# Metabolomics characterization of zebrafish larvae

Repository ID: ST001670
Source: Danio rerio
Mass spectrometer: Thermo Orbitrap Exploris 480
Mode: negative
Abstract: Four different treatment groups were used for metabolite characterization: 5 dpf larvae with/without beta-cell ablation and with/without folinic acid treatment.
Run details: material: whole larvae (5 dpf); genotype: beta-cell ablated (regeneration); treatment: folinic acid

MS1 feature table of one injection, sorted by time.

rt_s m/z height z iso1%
137 282.065 2.3e5 - -
137 220.088 2.0e5 - -
137 149.010 1.7e5 - -
137 668.401 1.5e5 1 65
137 372.166 1.4e5 - -
137 466.229 1.2e5 - -
137 480.245 1.1e5 - -
137 528.070 9.6e4 - -
137 167.108 6.6e4 - -
138 388.180 5.7e5 1 23
138 211.098 4.6e5 1 13
138 227.165 3.9e5 - -
138 166.040 2.7e5 - -
138 371.066 2.6e5 - -
138 193.087 2.3e5 - -
138 267.071 1.8e5 - -
138 616.277 1.6e5 - -
138 257.212 1.4e5 - -
138 167.038 1.3e5 - -
138 315.058 1.2e5 - -
138 129.019 1.2e5 - -
138 112.988 1.0e5 - -
138 623.416 9.9e4 - -
138 179.071 9.1e4 - -
138 352.177 8.8e4 - -
138 494.260 8.1e4 - -
138 396.205 6.7e4 - -
138 227.065 6.6e4 - -
138 355.176 6.6e4 - -
138 769.499 6.3e4 - -
139 347.997 4.5e5 - -
139 110.976 3.4e5 - -
139 146.966 3.1e5 - -
139 297.171 2.4e5 - -
139 138.020 1.7e5 - -
139 266.070 1.6e5 - -
139 206.155 1.4e5 - -
139 162.914 1.3e5 - -
139 268.040 1.1e5 - -
139 248.166 1.1e5 - -
139 153.128 1.0e5 - -
139 199.018 9.4e4 - -
139 324.181 9.3e4 - -
139 327.181 9.1e4 - -
139 110.000 8.5e4 - -
139 124.984 6.5e4 - -
139 292.122 6.6e5 1 15
139 157.123 5.5e5 - -
139 173.495 4.4e5 - -
139 332.038 4.1e5 - -
139 373.045 4.1e5 1 31
139 234.081 4.1e5 - -
139 316.122 3.5e5 - -
139 554.203 2.0e5 1 30
139 359.171 1.6e5 - -
139 315.012 1.5e5 - -
139 195.103 1.4e5 - -
139 251.071 9.8e4 - -
139 238.076 8.1e4 - -
139 315.127 7.7e4 - -
139 241.063 7.1e4 - -
139 356.117 6.5e4 - -
139 314.242 6.4e4 - -
139 280.164 6.1e4 - -
140 241.145 5.1e5 1 18
140 428.184 5.1e5 1 23
140 403.234 4.6e5 1 20
140 448.174 2.8e5 1 26
140 253.087 2.5e5 - -
140 199.134 2.5e5 - -
140 158.061 2.4e5 - -
140 330.138 2.0e5 - -
140 209.118 1.8e5 - -
140 483.273 1.4e5 - -
140 431.184 1.4e5 - -
140 221.118 1.3e5 - -
140 454.052 1.3e5 - -
140 299.223 1.3e5 - -
140 754.604 1.2e5 - -
140 149.024 1.2e5 - -
140 215.346 1.1e5 - -
140 196.134 1.1e5 - -
140 151.113 1.1e5 - -
140 188.952 1.0e5 - -
140 379.118 1.0e5 - -
140 268.155 9.5e4 - -
140 315.254 9.4e4 - -
140 784.635 7.6e4 - -
140 163.076 7.3e4 - -
140 316.140 6.0e4 - -
141 756.611 5.8e5 - -
141 169.087 4.4e5 - -
141 852.482 4.0e5 1 53
141 755.607 2.9e5 - -
141 120.032 2.4e5 - -
141 231.008 2.3e5 - -
141 336.149 1.9e5 - -
141 97.612 1.9e5 - -
141 243.197 1.7e5 - -
141 452.214 1.7e5 - -
141 182.046 1.6e5 - -
141 155.071 1.4e5 - -
141 390.196 1.2e5 - -
141 401.218 1.1e5 - -
141 415.234 1.1e5 - -
141 280.122 1.1e5 - -
141 97.724 1.1e5 - -
141 226.145 1.0e5 - -
141 243.087 9.7e4 - -
141 360.149 9.3e4 - -
141 247.544 9.2e4 - -
141 320.190 8.7e4 - -
141 199.098 7.3e4 - -
141 444.188 6.8e5 1 18
141 249.088 3.1e5 - -
141 263.023 2.1e5 - -
141 475.234 1.0e5 - -
141 252.088 9.3e4 - -
141 323.022 8.2e4 - -
141 492.244 7.4e4 - -
141 395.244 7.2e4 - -
141 332.117 7.0e4 - -
141 121.016 6.0e4 - -
142 158.993 1.1e5 - -
142 337.250 9.4e4 - -
143 328.043 4.4e5 - -
143 300.055 4.4e5 1 12
143 192.067 3.9e5 - -
143 429.265 6.9e4 - -
144 220.065 5.7e5 - -
144 216.031 3.8e5 - -
144 186.544 1.1e5 - -
144 173.025 9.8e4 - -
144 156.060 8.5e4 - -
144 287.045 7.7e4 - -
144 374.164 7.1e4 - -
144 285.134 7.0e4 - -
144 221.027 6.6e4 - -
144 241.039 4.3e5 - -
144 255.160 3.8e5 1 16
144 269.249 3.3e5 - -
144 187.134 2.8e5 - -
144 208.047 2.2e5 - -
144 854.492 1.5e5 - -
144 225.062 1.4e5 - -
144 211.046 1.2e5 - -
144 400.143 1.0e5 - -
144 418.262 1.0e5 - -
144 745.503 1.0e5 - -
144 249.023 9.0e4 - -
144 229.181 8.9e4 - -
144 285.171 7.3e4 - -
144 147.019 6.8e4 - -
144 426.216 6.6e4 - -
144 182.119 6.5e4 - -
145 121.030 5.6e5 - -
145 294.138 5.4e5 1 13
145 299.027 5.1e5 - -
145 285.207 4.2e5 1 19
145 417.228 3.6e5 1 22
145 306.138 3.2e5 1 15
145 503.207 3.2e5 1 30
145 364.180 2.6e5 - -
145 397.187 2.1e5 - -
145 444.275 2.0e5 - -
145 253.075 1.7e5 - -
145 178.051 1.6e5 - -
145 307.264 1.4e5 - -
145 719.465 1.3e5 1 48
145 420.116 1.3e5 - -
145 278.107 1.2e5 - -
145 225.008 1.1e5 - -
145 830.498 1.1e5 1 57
145 678.296 1.1e5 - -
145 318.174 8.8e4 - -
145 357.280 7.6e4 - -
146 308.154 5.7e5 1 16
146 144.045 3.8e5 - -
146 150.002 2.0e5 - -
146 354.059 1.4e5 - -
146 378.195 1.3e5 - -
146 300.026 1.2e5 - -
146 240.045 1.1e5 - -
146 271.155 9.6e4 - -
146 164.035 9.0e4 - -
146 223.076 7.5e4 - -
146 152.043 7.5e4 - -
146 127.001 5.9e5 - -
146 318.022 4.6e5 - -
146 380.033 1.1e5 - -
146 301.024 6.8e4 - -
146 561.380 6.5e4 - -
147 133.992 5.0e5 - -
147 146.025 3.0e5 - -
147 327.959 6.2e4 - -
148 375.202 6.5e5 1 16
148 227.092 5.7e5 1 13
148 154.991 3.2e5 - -
148 425.182 2.8e5 1 35
148 281.097 2.4e5 - -
